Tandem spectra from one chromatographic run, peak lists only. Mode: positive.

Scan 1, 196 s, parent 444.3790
# Big peaks (above 20% of base peak)
59.0640 / 323.2221 / 324.2281 / 444.3818
# Mid-size peaks (5-20%)
342.2392
# Small peaks (below 5%)
310.2107

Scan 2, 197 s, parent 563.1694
# Big peaks (above 20% of base peak)
563.1685
# Mid-size peaks (5-20%)
117.0098 / 371.0492 / 533.1655
# Small peaks (below 5%)
116.9679 / 533.1446

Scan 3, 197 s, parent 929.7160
# Big peaks (above 20% of base peak)
929.7186
# Mid-size peaks (5-20%)
735.4375
# Small peaks (below 5%)
869.5046 / 869.5670

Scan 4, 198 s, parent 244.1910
# Big peaks (above 20% of base peak)
55.0578 / 83.0869 / 97.0995 / 121.1048 / 163.1598 / 181.1597 / 226.1788 / 227.1639 / 244.1893
# Mid-size peaks (5-20%)
59.0690 / 69.0736 / 95.0869 / 97.1056 / 107.0886 / 117.0708 / 143.0537 / 143.0672 / 157.0964 / 163.1450 / 173.1317 / 198.1851
# Small peaks (below 5%)
57.0740 / 59.0430 / 59.0598 / 67.0593 / 124.0279

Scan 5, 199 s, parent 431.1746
# Big peaks (above 20% of base peak)
195.0348 / 237.0822
# Mid-size peaks (5-20%)
116.9697 / 431.1727
# Small peaks (below 5%)
134.9774

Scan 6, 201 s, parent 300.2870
# Big peaks (above 20% of base peak)
154.9699 / 240.9875 / 259.0656 / 265.2531 / 283.2596
# Mid-size peaks (5-20%)
79.0581 / 91.0571 / 95.0871

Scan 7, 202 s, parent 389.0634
# Big peaks (above 20% of base peak)
116.9685 / 195.0358 / 371.0539
# Mid-size peaks (5-20%)
389.0645
# Small peaks (below 5%)
134.9791

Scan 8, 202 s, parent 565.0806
# Big peaks (above 20% of base peak)
195.0358 / 371.0542
# Mid-size peaks (5-20%)
310.9962 / 329.0061 / 565.0841
# Small peaks (below 5%)
116.9691 / 268.9463 / 295.0022

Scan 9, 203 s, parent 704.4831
# Big peaks (above 20% of base peak)
184.0722 / 704.4827
# Small peaks (below 5%)
510.3139

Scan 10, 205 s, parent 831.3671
# Big peaks (above 20% of base peak)
195.0353 / 831.3685
# Mid-size peaks (5-20%)
619.0299 / 637.3345
# Small peaks (below 5%)
116.9703 / 353.1864 / 581.2844 / 619.0016 / 637.3668

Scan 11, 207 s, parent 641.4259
# Big peaks (above 20% of base peak)
219.1757
# Mid-size peaks (5-20%)
203.1442
# Small peaks (below 5%)
361.2251 / 447.2588

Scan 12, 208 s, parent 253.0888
# Big peaks (above 20% of base peak)
59.0646 / 116.9687 / 195.0364
# Mid-size peaks (5-20%)
134.9792 / 253.0897
# Small peaks (below 5%)
88.9390 / 114.9534 / 152.9888

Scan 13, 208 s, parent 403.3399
# Big peaks (above 20% of base peak)
209.0760 / 217.0203 / 385.3263
# Mid-size peaks (5-20%)
117.1526 / 195.0316 / 343.0178
# Small peaks (below 5%)
116.9756

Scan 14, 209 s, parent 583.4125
# Big peaks (above 20% of base peak)
195.0363 / 371.0520 / 389.0655 / 565.0748
# Mid-size peaks (5-20%)
116.9718 / 310.9941 / 329.0046 / 369.8672 / 371.0791
# Small peaks (below 5%)
565.3844

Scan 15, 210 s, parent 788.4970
# Big peaks (above 20% of base peak)
184.0753 / 788.4896
# Mid-size peaks (5-20%)
770.5070
# Small peaks (below 5%)
59.0626 / 59.0724

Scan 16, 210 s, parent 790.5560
# Big peaks (above 20% of base peak)
184.0732 / 772.5479 / 790.5553
# Small peaks (below 5%)
125.0017 / 596.4427 / 730.3380 / 754.5213 / 754.5680

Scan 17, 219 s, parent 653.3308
# Big peaks (above 20% of base peak)
369.1752 / 485.0945 / 597.2114 / 653.3340
# Mid-size peaks (5-20%)
541.1680

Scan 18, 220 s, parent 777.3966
# Big peaks (above 20% of base peak)
592.1786 / 648.2404 / 704.3041 / 760.3721
# Mid-size peaks (5-20%)
163.1114 / 673.4030 / 760.4151
# Small peaks (below 5%)
163.1249 / 219.1754 / 542.1874 / 583.3012

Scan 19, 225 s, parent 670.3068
# Big peaks (above 20% of base peak)
597.2241 / 653.2789 / 653.3442
# Small peaks (below 5%)
541.1594

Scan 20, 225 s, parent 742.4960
# Big peaks (above 20% of base peak)
742.4942
# Mid-size peaks (5-20%)
184.0720

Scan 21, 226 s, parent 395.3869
# Big peaks (above 20% of base peak)
195.0344 / 201.0442 / 395.3878
# Mid-size peaks (5-20%)
81.0734 / 97.1024 / 150.0258 / 219.0565 / 232.9869 / 292.9997 / 335.0485
# Small peaks (below 5%)
55.0567 / 57.0708 / 69.0720 / 109.1027 / 127.0866 / 255.2354 / 279.2650

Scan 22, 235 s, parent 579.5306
# Big peaks (above 20% of base peak)
561.4802 / 579.5330
# Mid-size peaks (5-20%)
543.4777
# Small peaks (below 5%)
95.0946 / 109.1045 / 561.4969

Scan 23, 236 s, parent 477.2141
# Big peaks (above 20% of base peak)
183.0406 / 229.0016 / 379.1106 / 435.1691 / 477.2116
# Mid-size peaks (5-20%)
165.0291 / 165.0370 / 417.1587
# Small peaks (below 5%)
117.0130 / 147.0214 / 312.8427 / 327.9534

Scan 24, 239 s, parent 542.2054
# Big peaks (above 20% of base peak)
294.0903 / 378.1895 / 440.1027
# Mid-size peaks (5-20%)
266.0661

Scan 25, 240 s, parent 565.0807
# Big peaks (above 20% of base peak)
195.0354 / 371.0531
# Mid-size peaks (5-20%)
310.9995 / 329.0073 / 565.0839
# Small peaks (below 5%)
116.9682 / 268.9497 / 353.0475

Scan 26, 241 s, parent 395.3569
# Big peaks (above 20% of base peak)
98.9414 / 116.9787 / 195.0316 / 201.0404 / 201.0673 / 293.0007 / 294.0023 / 377.3653 / 395.3541
# Mid-size peaks (5-20%)
57.0767

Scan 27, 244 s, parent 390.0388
# Big peaks (above 20% of base peak)
116.9684 / 195.0352 / 196.0391 / 372.0570
# Mid-size peaks (5-20%)
117.9720 / 134.9778 / 152.9898
# Small peaks (below 5%)
114.9491 / 135.9815 / 149.0226 / 184.8542 / 269.9511

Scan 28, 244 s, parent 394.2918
# Big peaks (above 20% of base peak)
149.0214 / 150.0289 / 151.0268 / 232.9831 / 293.0015 / 311.0189
# Mid-size peaks (5-20%)
146.8716 / 148.8838 / 152.0477 / 167.0432 / 169.0400 / 250.9897 / 394.2902
# Small peaks (below 5%)
57.0751

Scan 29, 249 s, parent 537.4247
# Big peaks (above 20% of base peak)
59.0646 / 537.4263
# Mid-size peaks (5-20%)
195.0349
# Small peaks (below 5%)
59.0787 / 238.9987

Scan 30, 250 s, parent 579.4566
# Big peaks (above 20% of base peak)
579.4551
# Small peaks (below 5%)
543.4839 / 561.4738

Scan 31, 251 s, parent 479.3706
# Big peaks (above 20% of base peak)
419.3478 / 479.3690
# Mid-size peaks (5-20%)
125.0599 / 151.0724 / 153.0526 / 165.0898 / 181.0837 / 195.1043 / 219.1345 / 265.1833 / 275.2002 / 307.2285 / 363.2866 / 461.3665
# Small peaks (below 5%)
71.0883 / 113.1309 / 127.1516 / 221.1605 / 293.2044

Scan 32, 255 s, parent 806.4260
# Big peaks (above 20% of base peak)
806.4264
# Mid-size peaks (5-20%)
59.0634 / 612.1854 / 748.3619
# Small peaks (below 5%)
59.0699 / 184.0769

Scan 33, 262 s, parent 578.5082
# Big peaks (above 20% of base peak)
525.4691 / 543.4670 / 561.4788 / 561.5019 / 578.5118
# Mid-size peaks (5-20%)
303.2675 / 307.2675 / 329.2534 / 560.4748
# Small peaks (below 5%)
543.4987

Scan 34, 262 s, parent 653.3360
# Big peaks (above 20% of base peak)
653.3385
# Mid-size peaks (5-20%)
313.1419 / 597.2795
# Small peaks (below 5%)
283.1108

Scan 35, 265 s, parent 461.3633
# Big peaks (above 20% of base peak)
195.0316 / 419.3518 / 443.3566 / 461.3603
# Mid-size peaks (5-20%)
177.0520 / 219.0950
# Small peaks (below 5%)
121.0613

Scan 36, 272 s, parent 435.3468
# Big peaks (above 20% of base peak)
309.2055 / 418.1620 / 435.3406
# Mid-size peaks (5-20%)
149.0972 / 153.0581 / 281.1791 / 295.1976 / 301.2162 / 323.2166 / 337.2386 / 365.2670
# Small peaks (below 5%)
280.1175 / 319.2648

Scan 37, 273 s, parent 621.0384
# Big peaks (above 20% of base peak)
232.9855 / 324.9064 / 427.0101 / 603.0366 / 621.0371
# Mid-size peaks (5-20%)
146.8776 / 411.0429 / 603.0102
# Small peaks (below 5%)
542.9597

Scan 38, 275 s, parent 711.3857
# Big peaks (above 20% of base peak)
613.1164 / 614.1154 / 642.1367 / 655.1528
# Mid-size peaks (5-20%)
59.0645 / 59.0714 / 427.0087 / 589.0712 / 614.1340 / 641.1095 / 653.1863 / 681.2722

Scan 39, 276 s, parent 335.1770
# Big peaks (above 20% of base peak)
256.9730 / 271.2098 / 335.1789
# Mid-size peaks (5-20%)
98.9759 / 159.0774 / 193.0486 / 199.1105 / 243.1786 / 279.1176 / 293.0062
# Small peaks (below 5%)
57.0878 / 146.8766 / 271.1940

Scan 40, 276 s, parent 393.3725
# Big peaks (above 20% of base peak)
109.1025 / 149.0242 / 195.0350 / 376.2516 / 393.3707
# Mid-size peaks (5-20%)
57.0749 / 67.0606 / 69.0802 / 81.0695 / 151.0299 / 157.1353 / 196.0432 / 232.9788 / 376.2621
# Small peaks (below 5%)
69.0720 / 71.0865 / 113.1309 / 121.0261 / 150.0339

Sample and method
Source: Homo sapiens
Study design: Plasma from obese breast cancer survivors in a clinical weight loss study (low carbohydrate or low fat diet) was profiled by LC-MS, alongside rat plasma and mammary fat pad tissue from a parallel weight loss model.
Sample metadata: material: plasma; method: QTOF positive mode
Study: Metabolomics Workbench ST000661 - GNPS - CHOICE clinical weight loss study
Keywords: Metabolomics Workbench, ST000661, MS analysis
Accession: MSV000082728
